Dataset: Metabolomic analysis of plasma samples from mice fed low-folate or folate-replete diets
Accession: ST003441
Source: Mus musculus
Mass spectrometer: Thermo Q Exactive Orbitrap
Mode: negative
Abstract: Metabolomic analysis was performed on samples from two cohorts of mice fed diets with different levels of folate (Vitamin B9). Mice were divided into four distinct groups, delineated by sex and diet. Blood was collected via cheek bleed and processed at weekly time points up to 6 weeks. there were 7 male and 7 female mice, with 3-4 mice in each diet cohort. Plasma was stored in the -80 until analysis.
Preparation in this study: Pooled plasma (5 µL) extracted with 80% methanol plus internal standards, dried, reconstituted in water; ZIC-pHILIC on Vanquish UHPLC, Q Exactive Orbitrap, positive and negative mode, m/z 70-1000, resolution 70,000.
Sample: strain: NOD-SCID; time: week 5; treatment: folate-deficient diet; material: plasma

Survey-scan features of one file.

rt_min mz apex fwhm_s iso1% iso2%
4.64 218.104 1.1e6 29 10 -
4.64 110.976 4.9e5 12 - -
4.64 174.078 3.7e5 26 - -
4.68 112.052 4.2e5 14 4 -
4.70 115.071 4.3e5 16 4 -
4.76 164.072 9.8e5 5 - -
4.78 94.981 3.8e6 53 - -
4.84 166.018 5.5e5 5 - -
4.90 166.055 3.2e6 19 - -
4.98 164.072 8.1e6 10 10 -
4.98 166.018 2.7e6 7 - -
5.02 94.981 3.8e6 6 - -
5.02 111.020 1.1e6 18 4 -
5.02 243.063 5.5e5 17 12 -
5.04 174.099 3.3e6 19 - -
5.04 166.018 3.1e6 12 5 5
5.04 408.142 5.7e5 14 21 -
5.04 147.045 4.0e5 18 10 -
5.08 338.038 5.1e5 27 - -
5.12 181.051 3.7e6 18 10 1
5.14 94.981 3.8e6 8 - -
5.20 196.029 1.0e6 18 6 5
5.28 166.055 3.3e6 19 - -
5.28 172.958 8.8e5 142 - -
5.34 91.040 3.7e5 12 - -
5.36 103.040 1.2e6 20 5 -
5.38 132.868 5.4e5 198 - -
5.40 135.032 4.8e5 17 6 -
5.44 172.958 1.0e6 48 - -
5.48 89.025 2.6e6 5 - -
5.50 137.105 3.3e5 5 - -
5.52 94.981 3.8e6 7 - -
5.52 132.868 6.1e5 6 - -
5.54 134.865 4.3e5 66 - -
5.60 212.835 3.9e5 216 - -
5.62 94.981 4.0e6 65 - -
5.62 137.105 1.7e6 7 - -
5.64 89.024 1.4e8 5 - -
5.66 166.055 3.7e6 46 - -
5.66 348.953 7.1e5 21 20 10
5.66 366.964 4.5e5 20 27 -
5.66 214.833 4.4e5 202 - -
5.66 336.899 3.6e5 24 - -
5.68 89.021 1.4e6 7 - -
5.68 89.002 9.4e5 12 - -
5.68 221.801 4.0e5 46 - -
5.70 221.013 7.3e5 17 - -
5.70 223.799 5.3e5 41 - -
5.70 272.973 3.7e5 19 - -
5.72 130.088 1.7e7 17 6 -
5.72 137.105 2.4e6 12 - -
5.72 269.979 1.3e6 19 - -
5.74 89.046 1.1e6 8 - -
5.74 192.998 7.4e5 19 - -
5.74 287.990 4.6e5 19 - -
5.75 270.976 5.1e6 20 - -
5.75 288.986 2.0e6 19 - -
5.75 89.022 1.9e6 12 - -
5.75 271.975 5.6e5 20 - -
5.75 89.034 4.1e5 10 - -
5.75 116.935 3.4e5 320 - -
5.77 187.042 8.8e7 16 7 1
5.77 115.021 1.1e6 16 - -
5.77 114.936 7.2e5 114 - -
5.79 89.024 2.9e8 14 0 1
5.79 186.046 2.1e7 16 5 28
5.79 90.028 1.0e7 10 - -
5.81 87.009 7.5e5 15 - -
5.83 187.047 1.2e6 13 - -
5.83 187.053 4.7e5 14 - -
5.85 89.046 1.1e6 6 - -
5.89 89.048 4.9e5 9 - -
5.91 201.058 3.7e5 9 - -
5.93 103.040 1.1e6 13 - -
6.07 114.936 5.5e5 6 - -
6.10 152.003 3.5e5 15 - -
6.14 130.088 9.9e6 17 7 -
6.16 137.105 2.2e6 15 - -
6.16 172.958 1.0e6 26 - -
6.16 289.056 4.4e5 17 11 -
6.18 123.902 6.6e5 114 - -
6.20 267.074 7.5e6 17 11 1
6.20 135.031 1.7e6 17 - -
6.26 196.073 6.6e5 15 10 -
6.28 89.025 5.3e6 5 - -
6.30 132.868 8.3e5 7 - -
6.32 89.025 5.9e6 20 - -
6.38 128.036 1.3e7 15 6 1
6.38 148.044 2.7e6 14 17 5
6.38 155.010 1.2e6 13 7 -
6.38 111.020 1.0e6 14 4 -
6.40 154.058 9.6e5 14 - -
6.40 132.868 8.6e5 14 - -
6.40 116.051 3.4e5 15 6 -
6.42 203.083 1.2e7 17 12 1
6.42 302.001 1.2e6 18 9 7
6.42 139.052 7.4e5 6 6 -
6.44 414.171 4.3e5 19 19 -
6.46 377.049 1.0e6 19 16 5
6.46 225.065 7.0e5 20 14 -
6.46 140.987 6.4e5 11 - -
6.46 429.155 4.2e5 13 30 -
6.46 322.010 3.8e5 26 13 -
6.52 408.091 6.2e5 21 15 9
6.60 94.981 3.6e6 7 - -
6.60 166.055 3.5e6 40 - -
6.60 89.025 2.6e6 72 - -
6.60 128.997 3.9e5 311 - -
6.62 170.997 6.6e5 143 4 -
6.62 232.925 4.6e5 22 - -
6.64 172.958 1.6e6 15 - -
6.64 196.867 5.4e5 220 - -
6.66 187.073 1.1e6 13 8 -
6.66 163.062 8.2e5 5 - -
6.68 139.007 5.7e5 115 - -
6.74 132.868 7.5e5 5 - -
6.74 242.079 3.4e5 14 11 -
6.81 146.046 7.4e5 14 6 -
6.83 124.992 1.8e7 12 2 5
6.83 163.062 1.4e7 13 7 1
6.83 119.035 1.6e6 13 5 -
6.83 327.130 1.0e6 12 14 3
6.83 223.028 5.8e5 19 - -
6.83 632.176 5.4e5 136 - -
6.83 173.057 4.4e5 15 7 7
6.85 185.043 3.9e5 13 7 -
6.87 137.036 2.8e6 12 7 -
6.91 189.041 1.6e6 13 8 -
6.97 243.063 2.9e6 14 11 2
6.99 94.981 3.7e6 5 - -
6.99 166.055 3.6e6 63 - -
6.99 154.948 8.7e5 8 - -
7.01 132.868 7.9e5 18 - -
7.01 155.047 5.6e5 12 7 -
7.03 205.833 7.0e5 111 - -
7.03 203.835 6.0e5 153 - -
7.05 172.958 2.2e6 14 - -
7.05 105.936 4.1e5 169 - -
7.11 132.868 8.6e5 5 - -
7.13 259.130 8.0e5 17 - -
7.13 293.115 3.2e5 15 15 -
7.17 194.869 5.9e5 220 - -
7.19 132.868 9.1e5 30 - -
7.19 134.865 7.5e5 94 - -
7.21 116.072 1.1e7 13 5 1
7.21 122.086 7.1e5 12 - -
7.25 151.026 7.0e6 13 6 -
7.29 191.020 7.1e5 15 7 -
7.29 129.020 6.5e5 19 6 -
7.37 173.057 4.6e5 13 8 -
7.39 114.056 1.3e6 5 - -
7.39 282.085 6.3e5 13 10 -
7.43 152.996 1.6e6 12 4 -
7.49 114.056 3.9e6 12 5 -
7.49 120.070 6.8e5 12 - -
7.58 94.981 3.8e6 7 - -
7.66 287.125 4.2e5 14 13 -
7.68 179.057 5.5e5 17 - -
7.70 180.067 1.2e7 13 10 1
7.70 354.033 2.0e6 13 14 6
7.70 383.123 1.3e6 12 21 3
7.70 202.049 8.8e5 17 10 -
7.70 232.925 4.3e5 58 - -
7.72 190.094 2.4e6 14 - -
7.72 391.155 5.7e5 15 21 92
7.72 364.060 4.1e5 13 12 7
7.76 105.019 4.7e5 11 - -
7.78 94.981 3.9e6 11 - -
7.78 149.046 5.2e5 13 6 -
7.80 212.024 4.0e5 12 6 -
7.92 166.055 3.2e6 11 - -
7.94 172.958 1.6e6 43 - -
8.00 277.087 4.4e5 11 12 -
8.04 313.068 3.8e5 12 15 -
8.08 94.981 3.9e6 7 - -
8.08 172.958 1.9e6 17 - -
8.14 94.981 4.1e6 8 - -
8.16 173.093 4.0e5 11 6 -
8.18 135.030 3.2e6 11 5 -
8.22 164.039 5.3e5 11 - -
8.24 167.021 2.1e7 5 - -
8.30 166.014 3.9e5 12 - -
8.32 167.021 3.1e7 7 6 1
8.32 335.050 1.2e7 9 10 2
8.32 189.003 8.9e5 11 6 -
8.32 357.032 5.9e5 8 9 -
8.32 168.019 5.1e5 11 - -
8.34 245.115 4.3e5 11 11 -
8.39 169.850 4.6e5 8 - -
8.41 245.043 1.4e6 9 7 2
8.43 135.030 7.6e6 9 5 1
8.43 176.818 5.5e5 11 - -
8.43 270.946 4.5e5 11 9 103
8.43 239.004 4.4e5 11 - -
8.43 223.799 4.0e5 7 - -
8.43 181.072 3.4e5 11 8 -
8.45 123.902 1.4e6 12 - -
8.45 178.816 9.8e5 9 - -
8.45 170.834 7.2e5 4 - -
8.45 125.900 5.7e5 11 - -
